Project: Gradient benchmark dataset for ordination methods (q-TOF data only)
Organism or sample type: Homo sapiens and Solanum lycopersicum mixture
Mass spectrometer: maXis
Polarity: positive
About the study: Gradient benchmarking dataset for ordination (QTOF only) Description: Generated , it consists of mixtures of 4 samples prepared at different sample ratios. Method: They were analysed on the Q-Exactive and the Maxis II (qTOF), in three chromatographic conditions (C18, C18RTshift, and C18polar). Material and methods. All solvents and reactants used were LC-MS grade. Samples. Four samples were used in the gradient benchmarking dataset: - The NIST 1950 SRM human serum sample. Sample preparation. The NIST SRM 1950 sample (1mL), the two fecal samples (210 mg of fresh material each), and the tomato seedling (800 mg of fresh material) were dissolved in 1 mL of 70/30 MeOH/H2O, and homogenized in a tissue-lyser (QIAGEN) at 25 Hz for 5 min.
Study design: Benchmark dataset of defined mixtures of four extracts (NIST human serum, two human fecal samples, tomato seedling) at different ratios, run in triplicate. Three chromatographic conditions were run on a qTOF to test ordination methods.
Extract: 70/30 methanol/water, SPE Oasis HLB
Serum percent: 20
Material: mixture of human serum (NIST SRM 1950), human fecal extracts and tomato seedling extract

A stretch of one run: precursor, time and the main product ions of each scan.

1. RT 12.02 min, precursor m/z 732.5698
strong (>30%): 339.2665 414.2991
medium (5-30%): 135.1141 147.1145 149.1306 158.0792 161.1333 184.0711 201.1616 215.1827 229.1584 321.2571 340.2711 415.3017

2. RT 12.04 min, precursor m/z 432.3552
strong (>30%): 191.1057
medium (5-30%): 123.0809 135.0795 151.0750 152.0838 164.0826 189.0886 190.0974 192.1082
weak (<5%): 173.0966 177.0995 217.1202

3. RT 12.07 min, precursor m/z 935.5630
strong (>30%): 769.4857 935.5693
medium (5-30%): 770.4869
weak (<5%): 229.0982 305.9945 347.1018 491.2608 657.3424 658.3546 681.3458 719.9871 771.4777

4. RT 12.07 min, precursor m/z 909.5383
strong (>30%): 909.5500
medium (5-30%): 653.3055 747.5110 769.4844 770.4922
weak (<5%): 149.0209 231.1736 237.1067 247.1671 300.9139 519.2951 659.3652 660.3544

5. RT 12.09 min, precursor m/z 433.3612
strong (>30%): 151.0745 191.1061
medium (5-30%): 135.0787 152.0814 163.1109 164.0827 177.0916 189.0909 192.1096 205.1226
weak (<5%): 165.0901

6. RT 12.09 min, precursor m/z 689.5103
strong (>30%): 689.5148
medium (5-30%): 111.1197 686.4397 687.4909
weak (<5%): 149.1020 189.9741 195.0008 197.0701 313.2719 415.3555 552.5300 576.3156 687.3348 687.3914

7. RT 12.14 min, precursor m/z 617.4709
strong (>30%): 540.0069 617.4756
medium (5-30%): 317.2086 331.9509 335.2223 339.2518 351.9579 393.9709 413.9735 455.9899 476.0016 477.9874 558.0171 561.3090

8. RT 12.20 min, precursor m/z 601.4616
strong (>30%): 601.4644
medium (5-30%): 181.0888 599.4658
weak (<5%): 155.0674 289.9359 558.0146 599.5347

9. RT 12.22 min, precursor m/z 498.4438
strong (>30%): 208.2061
medium (5-30%): 196.2056 209.2113 226.2158
weak (<5%): 121.0988

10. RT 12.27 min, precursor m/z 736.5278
strong (>30%): 736.5346
medium (5-30%): 184.0732 282.2819 554.5172
weak (<5%): 125.0237 153.1246 264.2653 300.2870 319.1648 320.2532 335.2570 482.3139 627.4639 734.5293

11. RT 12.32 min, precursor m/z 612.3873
strong (>30%): 182.0476 544.3333 556.3292 612.3928
medium (5-30%): 105.0664 161.1299 183.0479 194.0479 196.0626 250.1110 261.2230 335.2573 337.2760 597.4854

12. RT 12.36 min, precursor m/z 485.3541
strong (>30%): 485.3572
medium (5-30%): 228.2318 229.2364 255.2346 256.2616 283.2550 483.3456 483.3784
weak (<5%): 147.0433

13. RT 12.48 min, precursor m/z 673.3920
strong (>30%): 308.2949
medium (5-30%): 184.0696 309.2621 309.2950 334.0843 336.0782 641.3683
weak (<5%): 316.0697

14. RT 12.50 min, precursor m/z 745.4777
strong (>30%): 184.0733 745.4882
medium (5-30%): 148.9948 185.0764 491.2661 492.2660 495.2928 573.4869 575.5051 599.4988 600.4970 621.4858 743.4565
weak (<5%): 307.2223

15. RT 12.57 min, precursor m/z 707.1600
strong (>30%): 707.1678
medium (5-30%): 184.0754 299.0645 356.0685 357.0681
weak (<5%): 223.0636 285.0102 300.0662 301.0620 355.0689 359.0276 593.4422 595.4659 597.4865

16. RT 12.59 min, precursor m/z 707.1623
strong (>30%): 707.1693
medium (5-30%): 223.0634 355.0727 356.0723 357.0688
weak (<5%): 184.0721 225.0503 285.0102 287.0097 299.0637 300.0628 301.0599 359.0257 361.0266

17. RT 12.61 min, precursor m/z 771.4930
strong (>30%): 184.0746 493.2733 519.2974
medium (5-30%): 195.0061 201.0724 203.1699 217.1919 277.1823 277.2185 309.2487 313.2705 364.3168 494.2858 769.5102

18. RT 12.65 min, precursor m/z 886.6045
strong (>30%): 494.3239 884.6031
medium (5-30%): 161.1259 305.9806 339.2762 341.2842 342.2865 357.2726 358.2840 492.3058 495.3257 496.3315 508.4958 886.6143

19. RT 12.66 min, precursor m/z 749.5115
strong (>30%): 309.2427 335.2579
medium (5-30%): 109.0994 123.1139 135.1167 148.9982 173.1326 217.1936 261.2192 310.2429 337.2719 355.2607 587.4687 621.4908

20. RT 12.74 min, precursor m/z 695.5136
strong (>30%): 695.5213
weak (<5%): 183.0385 262.2589 337.2328 395.2177 395.2637 397.2645 401.2549 552.5320 573.4857 597.4991 693.4230 693.4766 693.5171

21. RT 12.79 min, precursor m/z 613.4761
strong (>30%): 261.2210 335.2571 613.4790
medium (5-30%): 95.0840 109.0997 135.1158 147.1145 159.1155 161.1322 163.1480 175.1472 259.2015 337.2719 595.4689

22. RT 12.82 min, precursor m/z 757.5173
strong (>30%): 184.0720
medium (5-30%): 121.0980 131.0861 133.1013 149.1332 161.1301 173.1306 259.2080 261.2207 301.2133 335.2594 336.2622 345.2424 595.4701

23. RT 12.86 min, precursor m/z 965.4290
strong (>30%): 797.5193 798.5131
medium (5-30%): 519.2880 797.4086 799.5303
weak (<5%): 520.3143

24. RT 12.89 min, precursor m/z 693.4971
strong (>30%): 693.5042
medium (5-30%): 115.0899 161.1271 225.1097 286.2781 313.2182 321.2459 363.2977 395.2471 435.2955 552.5075 552.5377 675.5786 691.4376

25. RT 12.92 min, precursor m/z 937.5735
strong (>30%): 659.3610 660.3564 681.3440 797.5306 798.5182
medium (5-30%): 799.5236

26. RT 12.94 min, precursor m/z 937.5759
strong (>30%): 937.5856
medium (5-30%): 659.3583
weak (<5%): 336.2539 497.2991 574.4792 660.3648 661.3903 681.3439 682.3522 773.5580 775.5433 776.5365 797.5036 798.5214

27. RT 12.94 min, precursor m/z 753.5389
strong (>30%): 261.2196 313.2723 335.2574
medium (5-30%): 135.1151 149.1302 161.1310 173.1309 184.0709 243.2045 314.2771 336.2615 387.2469 573.4838 574.4976

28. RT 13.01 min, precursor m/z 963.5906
strong (>30%): 963.6028
medium (5-30%): 683.3644 684.3646
weak (<5%): 185.0908 186.1102 263.2442 337.2704 612.5869 797.5219 801.5667

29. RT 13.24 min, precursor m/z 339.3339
strong (>30%): 93.0677 97.0625 97.1001 100.0770 107.0848 109.0984 111.1123 114.0915 116.1053 121.0960 149.1344 241.2343 296.3304
medium (5-30%): 200.2011

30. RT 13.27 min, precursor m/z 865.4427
strong (>30%): 697.5344 698.5434
medium (5-30%): 323.2542 699.5330

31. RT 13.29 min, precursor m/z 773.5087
strong (>30%): 773.5162
medium (5-30%): 495.2921 519.2903
weak (<5%): 105.0724 184.0720 311.2531 493.2747 494.2887 496.2946 497.3058 520.2952 521.3088 599.5076 771.5859

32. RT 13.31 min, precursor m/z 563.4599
strong (>30%): 215.1804 233.1893 307.2253 313.2751
medium (5-30%): 109.0984 121.0994 123.1166 135.1157 149.1322 173.1341 216.1837 308.2264 334.2412 352.2527

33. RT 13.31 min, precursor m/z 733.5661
strong (>30%): 357.2775 359.2926
medium (5-30%): 135.1141 149.1313 181.1230 195.1382 221.1518 223.1687 235.1685 249.1839 339.2670 341.2823 358.2823 621.4841

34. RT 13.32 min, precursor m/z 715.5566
strong (>30%): 357.2780 359.2942
medium (5-30%): 135.1177 149.1307 163.1472 177.1630 191.1461 195.1377 209.1510 247.1656 249.1855 358.2809 360.3083 600.5032

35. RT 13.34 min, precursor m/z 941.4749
strong (>30%): 773.5683 774.5764
medium (5-30%): 233.2350 775.5746 776.5847 895.4753

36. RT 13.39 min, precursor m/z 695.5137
strong (>30%): 321.2410 695.5204
medium (5-30%): 322.2456 323.2545 573.5045
weak (<5%): 117.0714 119.0844 147.0862 147.1164 221.1127 235.2415 252.2774 385.2758 523.5295

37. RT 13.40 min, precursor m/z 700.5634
strong (>30%): 264.2683
medium (5-30%): 95.0834 135.1165 184.0723 252.2714 265.2721 282.2791 520.5126 573.4829 574.4935
weak (<5%): 183.0446 261.2226 313.2786

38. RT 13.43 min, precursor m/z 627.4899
strong (>30%): 624.0397
medium (5-30%): 119.0855 135.1206 149.1319 175.1481 231.2122 238.2212 265.1962 294.2407 312.2477 331.9563 399.2835 542.0098 625.0394

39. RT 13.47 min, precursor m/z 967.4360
strong (>30%): 799.5328 800.5338
medium (5-30%): 519.2990 520.3062 521.2873 565.2196 643.2302 755.4650 801.5327 802.5464

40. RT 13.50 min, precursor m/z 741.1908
strong (>30%): 167.0549 299.0613 359.0271
medium (5-30%): 149.0446 225.0422 239.0944 281.0500 285.0113 300.0625 301.0586 344.9761 355.0680 360.0272 415.0379

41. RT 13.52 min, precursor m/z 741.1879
strong (>30%): 167.0542 239.0945 299.0623 359.0287
medium (5-30%): 149.0443 225.0425 281.0521 285.0117 300.0626 301.0580 344.9749 355.0695 360.0283 415.0359

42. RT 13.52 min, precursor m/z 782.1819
strong (>30%): 184.0724 782.1877
medium (5-30%): 185.0734 357.0661
weak (<5%): 299.0637 356.0681 358.0712

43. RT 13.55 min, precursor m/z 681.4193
strong (>30%): 425.1521 481.2157 513.2412 514.2463 537.2811 569.3020 570.3069 625.3627
medium (5-30%): 457.1714 495.2716 591.3572 593.3444 626.3684 681.4178

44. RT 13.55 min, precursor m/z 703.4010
strong (>30%): 671.3810 672.3880
medium (5-30%): 95.0845 184.0721 483.2319 497.2788 574.4921 593.4570 595.4754 631.3209 645.3820 685.3967 689.4016 690.4043

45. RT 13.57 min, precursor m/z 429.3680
strong (>30%): 165.0900
medium (5-30%): 135.0809 149.0940 163.1110 166.0923 175.1143 177.0891 178.0925 187.1124 191.1061 204.1130 205.1214 219.1355 429.3741

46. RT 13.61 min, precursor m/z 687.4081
strong (>30%): 685.4316 687.4169
medium (5-30%): 573.4835 574.4948 685.3560 685.5557
weak (<5%): 135.1204 169.0229 187.0457 261.2167 313.2726 414.2902 575.4902 684.5409

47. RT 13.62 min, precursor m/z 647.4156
strong (>30%): 647.4239
medium (5-30%): 423.1735 479.2329 535.2958 591.3613
weak (<5%): 109.1004 367.1039 379.3011 424.1791 480.2378 536.2995 592.3527 593.3666 645.4962

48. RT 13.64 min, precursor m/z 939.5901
strong (>30%): 939.6007
medium (5-30%): 683.3604
weak (<5%): 197.0808 347.1013 659.3628 660.3662 684.3526 777.5516 778.5625

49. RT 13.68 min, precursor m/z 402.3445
strong (>30%): 137.0583 138.0667 177.0893
medium (5-30%): 109.0599 121.0634 136.0493 149.0594 149.0940 150.0683 163.0747 178.0944 191.1070 192.1145 402.3488

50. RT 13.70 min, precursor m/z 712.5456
strong (>30%): 337.2708 599.5041 600.5048 647.4214
medium (5-30%): 95.0837 123.1162 135.1137 163.1436 169.0220 245.2295 263.2368 414.3022 591.3608 648.4279

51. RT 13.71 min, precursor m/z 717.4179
strong (>30%): 669.4032 670.4051 702.4022 703.4045
medium (5-30%): 228.1540 402.2884 416.3010 481.2542 497.2749 498.2805 671.4103 687.4146 704.4107 717.4250

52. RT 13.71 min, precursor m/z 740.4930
strong (>30%): 535.2974 591.3588 647.4225 648.4231
medium (5-30%): 479.2351 509.2443 513.2397 536.2998 565.2921 569.3066 592.3608 621.3740 649.4271 695.4481

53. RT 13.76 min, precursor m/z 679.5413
strong (>30%): 113.0584 301.2508
medium (5-30%): 95.0468 105.0688 107.0485 121.1002 135.1152 163.1479 171.1140 205.1588 219.2151 223.1676 302.2584 319.2616

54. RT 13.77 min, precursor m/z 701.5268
strong (>30%): 401.2654 701.5319
medium (5-30%): 323.2556 402.2703

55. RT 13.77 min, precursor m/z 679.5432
strong (>30%): 113.0562 301.2508
medium (5-30%): 107.0846 121.1011 135.1147 149.1330 171.1173 205.1588 219.2117 223.1705 245.2266 283.2414 302.2585 319.2623

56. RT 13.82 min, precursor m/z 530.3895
strong (>30%): 164.0823 165.0912 265.1056 430.3779 431.3840
medium (5-30%): 166.0945 205.1189 211.0788 238.2536 256.2628 311.1078 333.1335 510.4813 511.4841

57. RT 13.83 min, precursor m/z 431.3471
strong (>30%): 165.0897 167.0684 177.0888 191.1063
medium (5-30%): 137.0587 149.0937 151.0765 163.1107 165.0532 166.0966 175.1142 193.0874 205.1239 207.1001

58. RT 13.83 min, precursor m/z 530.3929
strong (>30%): 164.0826 165.0905 430.3794 431.3772
medium (5-30%): 105.0009 149.0945 152.0817 166.0954 195.0909 205.1197 256.2712 265.1096 432.3809 510.4835

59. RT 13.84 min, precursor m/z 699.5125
strong (>30%): 321.2408 401.2667 699.5154
medium (5-30%): 183.0428 322.2438 402.2727 573.4865 574.4960 697.5054
weak (<5%): 121.1008 648.4127

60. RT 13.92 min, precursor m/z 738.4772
strong (>30%): 511.2610 512.2619 567.3239 623.3821 624.3871 679.4480
medium (5-30%): 439.1994 495.2664 496.2705 511.2097 529.2706 551.3328 568.3254 680.4520

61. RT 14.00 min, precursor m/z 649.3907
strong (>30%): 363.1709 387.1694 537.2756 593.3397 649.3999
medium (5-30%): 307.1065 331.1092 364.1700 388.1737 481.2092 495.2715 538.2792 594.3353 647.4183

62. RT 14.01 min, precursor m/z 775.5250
strong (>30%): 775.5346
medium (5-30%): 401.2613 497.2990 498.3173 519.2925 551.3152
weak (<5%): 83.0878 102.0245 300.1875 402.2661 497.3417 520.2972

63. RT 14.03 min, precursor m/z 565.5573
strong (>30%): 282.2758 283.2813 310.3100
medium (5-30%): 281.2957 282.2419 284.2841 299.3108 309.3246 311.3145 327.3325
weak (<5%): 95.0844 239.0848

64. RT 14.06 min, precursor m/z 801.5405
strong (>30%): 521.3087 801.5483
medium (5-30%): 337.2778 522.3024
weak (<5%): 109.1025 117.0857 125.0780 127.0399 145.0470 185.0459 243.0808 500.3278 523.3163 622.4718

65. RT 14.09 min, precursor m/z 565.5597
strong (>30%): 282.2796 310.3105
medium (5-30%): 281.2918 283.2818 299.3053 300.3103 309.3273 311.3123 327.3380

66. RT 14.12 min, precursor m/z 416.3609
strong (>30%): 150.0636 151.0746
medium (5-30%): 119.0857 152.0819 177.0920 191.1062 192.1123 416.3641
weak (<5%): 122.0710

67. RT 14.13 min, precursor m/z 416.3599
strong (>30%): 151.0746
medium (5-30%): 150.0674 152.0796 177.0901 191.1063 416.3634
weak (<5%): 205.1243

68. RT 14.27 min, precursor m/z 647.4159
strong (>30%): 479.2350 535.2971 536.3018 591.3612 592.3604 647.4250
medium (5-30%): 363.1777 423.1697 480.2350 481.2238 537.2651 591.2920 593.3607 645.4382

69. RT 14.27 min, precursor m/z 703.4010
strong (>30%): 671.3842 672.3849 701.4252 703.4113
medium (5-30%): 134.9797 483.2253 573.4961 574.4803 595.4747 645.3692 646.3745 673.3849 686.3915 700.5345

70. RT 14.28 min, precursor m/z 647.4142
strong (>30%): 479.2352 535.2971 536.3000 591.3585 592.3615 647.4217
medium (5-30%): 367.1122 423.1725 480.2364 537.2999 593.3700

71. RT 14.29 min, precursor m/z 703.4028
strong (>30%): 671.3819 672.3869
medium (5-30%): 483.2250 645.3670 673.3890 685.3942 701.4186 703.4066
weak (<5%): 481.2478

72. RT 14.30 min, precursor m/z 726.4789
strong (>30%): 591.3616 647.4271 648.4269 685.4349
medium (5-30%): 495.2666 496.2650 535.2973 536.2913 551.3334 592.3422 599.5041 607.3947 649.4359 686.4442

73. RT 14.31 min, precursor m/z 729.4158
strong (>30%): 729.4258
medium (5-30%): 535.3011 591.3647 599.4916 647.4164 648.4250 683.4260 685.4344 686.4355
weak (<5%): 195.1312 427.2533 600.5117 684.4376 687.4374

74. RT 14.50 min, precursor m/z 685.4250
strong (>30%): 169.0233 573.4849 574.4912
medium (5-30%): 109.1031 121.1017 177.1702 209.0816 243.2137 261.2192 313.2703 314.2854 414.2984 571.4783 669.4985

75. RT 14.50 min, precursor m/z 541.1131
strong (>30%): 256.2624 284.2966 311.2976
medium (5-30%): 123.0380 123.1131 167.0535 209.0277 254.2809 257.2662 269.1505 282.2754 283.2584 299.0583 301.0587

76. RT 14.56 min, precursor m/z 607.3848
strong (>30%): 383.1401 439.2023 495.2649 496.2655
medium (5-30%): 327.0808 328.0839 384.1448 440.2037 551.3296 552.3283
weak (<5%): 497.2611 605.3672

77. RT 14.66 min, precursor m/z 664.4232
strong (>30%): 439.2031 495.2657 496.2669 551.3328
medium (5-30%): 138.0540 185.1314 203.1781 227.1786 405.3513 406.3641 440.2098 527.3833 552.3380 607.3896

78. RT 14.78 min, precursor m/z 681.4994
strong (>30%): 401.2655 681.5040
medium (5-30%): 169.0285 193.0814 402.2679 403.2744 573.4939
weak (<5%): 95.0848 495.2506 551.3392

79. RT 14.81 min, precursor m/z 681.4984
strong (>30%): 401.2667 681.5066
medium (5-30%): 402.2695
weak (<5%): 125.0179 403.2745 495.2616

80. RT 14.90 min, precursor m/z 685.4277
strong (>30%): 685.4348
medium (5-30%): 573.4879 683.5500
weak (<5%): 109.0977 162.1277 181.0826 195.1080 199.0763 261.2249 311.2593 571.4702 574.5084 682.5064 682.5726

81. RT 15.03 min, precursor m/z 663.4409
strong (>30%): 439.1982 495.2649 551.3344
medium (5-30%): 117.0867 383.1412 440.2039 496.2693 497.2799 551.2587 552.3340 553.3351 607.3892 608.3939 663.4355

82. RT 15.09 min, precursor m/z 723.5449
strong (>30%): 148.9961 445.2907 685.4362 723.5544
medium (5-30%): 135.1145 361.2744 439.2036 446.2987 495.2611 551.3256 595.4759 607.3862 686.4410 721.3823

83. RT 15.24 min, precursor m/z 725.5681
strong (>30%): 685.4316 686.4348 725.5719
medium (5-30%): 148.9962 363.2827 551.3208 687.4320
weak (<5%): 495.2679

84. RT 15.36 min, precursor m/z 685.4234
strong (>30%): 123.0443 123.0763 137.0558 313.2675 317.2455 320.1515 331.2686 335.2608 351.1596 573.4640

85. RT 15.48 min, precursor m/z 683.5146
strong (>30%): 401.2673 402.2676 683.5193
medium (5-30%): 123.0435 125.0189 403.2762 404.2832 407.2115 495.2529 624.3599

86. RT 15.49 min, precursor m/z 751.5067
strong (>30%): 401.2658 683.5201 684.5197
medium (5-30%): 195.0974 265.0855 293.1246 296.1189 325.1182 402.2647 403.2849 685.5251 709.3833

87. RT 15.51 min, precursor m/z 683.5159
strong (>30%): 401.2666 683.5188
medium (5-30%): 402.2692
weak (<5%): 403.2752

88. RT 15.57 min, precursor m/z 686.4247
strong (>30%): 401.2624 402.2632 683.5158 684.5266
medium (5-30%): 123.0418 235.1225

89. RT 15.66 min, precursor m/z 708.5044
strong (>30%): 495.2622 496.2638 551.3260 552.3314 607.3881 608.3931 663.4501
medium (5-30%): 134.9801 439.2021 497.2698 553.3346 595.4692 609.3969 664.4534

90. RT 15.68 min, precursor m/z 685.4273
strong (>30%): 685.4339

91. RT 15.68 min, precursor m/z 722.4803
strong (>30%): 685.4330
medium (5-30%): 495.2645 496.2711 551.3331 552.3264 607.3879 608.3912 663.4500
weak (<5%): 439.2040
